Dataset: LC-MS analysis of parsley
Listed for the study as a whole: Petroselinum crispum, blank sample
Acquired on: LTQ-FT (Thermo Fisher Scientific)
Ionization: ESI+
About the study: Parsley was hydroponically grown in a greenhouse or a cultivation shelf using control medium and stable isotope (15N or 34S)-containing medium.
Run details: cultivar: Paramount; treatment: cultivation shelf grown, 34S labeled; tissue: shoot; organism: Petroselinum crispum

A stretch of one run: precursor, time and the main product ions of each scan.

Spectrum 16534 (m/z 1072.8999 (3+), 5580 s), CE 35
#	Product m/z	Relative intensity
1	339.478	53
2	381.405	54
3	383.348	98
4	507.714	57
5	637.634	49
6	694.519	58
7	731.233	53
8	790.583	43
9	798.409	100
10	802.635	75
11	808.259	48
12	915.554	42
13	921.515	44
14	925.551	47
15	960.888	51
16	970.867	46
17	1027.579	100
18	1028.757	70
19	1037.425	73
20	1038.604	50
21	1054.841	48
22	1055.814	71

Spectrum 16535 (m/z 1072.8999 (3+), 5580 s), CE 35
#	Product m/z	Relative intensity
1	345.357	28
2	352.150	30
3	444.428	33
4	496.444	100
5	497.365	24
6	528.197	63
7	641.645	28
8	645.242	39
9	677.692	43
10	727.649	27
11	756.524	35
12	798.972	62
13	830.844	48
14	900.953	26
15	941.724	55
16	960.765	47
17	974.763	24
18	986.636	37
19	999.619	33
20	1054.683	36
21	1055.790	42
22	1221.268	62

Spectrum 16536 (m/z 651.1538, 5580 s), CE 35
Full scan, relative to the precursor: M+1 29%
#	Product m/z	Relative intensity
1	271.050	100
2	433.058	6
3	519.137	53
4	565.073	5

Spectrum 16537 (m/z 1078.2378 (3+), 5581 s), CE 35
#	Product m/z	Relative intensity
1	459.098	16
2	489.355	13
3	509.384	22
4	578.583	12
5	764.814	9
6	788.593	11
7	800.470	21
8	825.852	13
9	869.783	12
10	873.182	32
11	916.855	20
12	953.663	14
13	960.932	12
14	963.887	16
15	994.610	17
16	1031.909	10
17	1060.356	100
18	1061.260	38
19	1233.691	38
20	1364.767	13
21	1372.411	33
22	1550.736	16

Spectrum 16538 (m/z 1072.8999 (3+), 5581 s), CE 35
#	Product m/z	Relative intensity
1	439.623	51
2	496.631	100
3	499.293	31
4	570.655	20
5	611.634	46
6	613.077	16
7	727.377	19
8	779.730	18
9	789.981	24
10	823.969	62
11	885.619	32
12	914.850	17
13	930.904	16
14	960.808	24
15	986.744	43
16	990.995	62
17	1012.821	65
18	1014.144	30
19	1028.808	25
20	1029.859	23
21	1054.821	23
22	1055.843	57

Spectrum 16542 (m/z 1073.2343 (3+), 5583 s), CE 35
#	Product m/z	Relative intensity
1	403.237	14
2	498.483	15
3	505.502	13
4	590.424	48
5	598.673	11
6	629.625	11
7	715.392	38
8	720.653	33
9	769.010	22
10	798.414	19
11	841.892	13
12	860.606	16
13	910.426	11
14	960.769	100
15	967.033	15
16	1012.757	16
17	1013.911	34
18	1014.786	36
19	1037.761	23
20	1041.854	14
21	1054.610	36
22	1055.467	36

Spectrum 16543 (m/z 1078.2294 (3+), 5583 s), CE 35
#	Product m/z	Relative intensity
1	399.558	27
2	543.468	35
3	634.631	36
4	708.544	37
5	738.720	25
6	793.610	18
7	798.910	22
8	884.470	19
9	920.076	31
10	928.536	20
11	946.245	27
12	988.223	18
13	990.099	38
14	1021.083	66
15	1032.090	20
16	1042.628	23
17	1048.809	18
18	1050.636	35
19	1059.854	100
20	1060.821	46
21	1096.545	20
22	1219.879	28

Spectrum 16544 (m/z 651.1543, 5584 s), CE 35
#	Product m/z	Relative intensity
1	271.057	100
2	433.260	5
3	519.172	51
4	565.258	5

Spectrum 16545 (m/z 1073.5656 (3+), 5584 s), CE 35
#	Product m/z	Relative intensity
1	419.378	41
2	441.570	29
3	482.296	23
4	496.491	71
5	507.495	34
6	555.210	38
7	642.570	23
8	712.312	18
9	727.660	17
10	791.894	24
11	798.481	40
12	820.995	21
13	879.613	17
14	901.649	33
15	914.732	35
16	916.758	20
17	939.787	33
18	960.621	42
19	1020.854	25
20	1053.681	33
21	1055.292	100
22	1055.900	21

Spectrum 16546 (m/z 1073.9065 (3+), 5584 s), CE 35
#	Product m/z	Relative intensity
1	309.150	41
2	490.624	48
3	493.672	37
4	504.547	41
5	642.421	45
6	668.339	60
7	680.870	44
8	761.516	64
9	770.571	44
10	774.556	38
11	827.660	91
12	885.913	35
13	929.417	52
14	933.564	100
15	960.479	45
16	985.504	60
17	1027.219	62
18	1043.486	63
19	1055.493	84
20	1056.912	34
21	1210.099	41
22	1624.081	36

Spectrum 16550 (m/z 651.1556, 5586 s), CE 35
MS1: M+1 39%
#	Product m/z	Relative intensity
1	271.075	100
2	433.185	7
3	519.131	61
4	565.106	6
5	632.789	5

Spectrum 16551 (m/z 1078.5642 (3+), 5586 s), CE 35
#	Product m/z	Relative intensity
1	419.278	44
2	491.611	34
3	617.451	35
4	620.438	70
5	651.513	66
6	700.678	43
7	702.824	41
8	739.445	100
9	747.232	37
10	773.598	38
11	821.633	83
12	830.661	36
13	831.797	27
14	846.855	62
15	903.490	51
16	962.075	96
17	999.772	24
18	1019.311	24
19	1042.627	83
20	1059.679	27
21	1116.398	36
22	1246.378	37
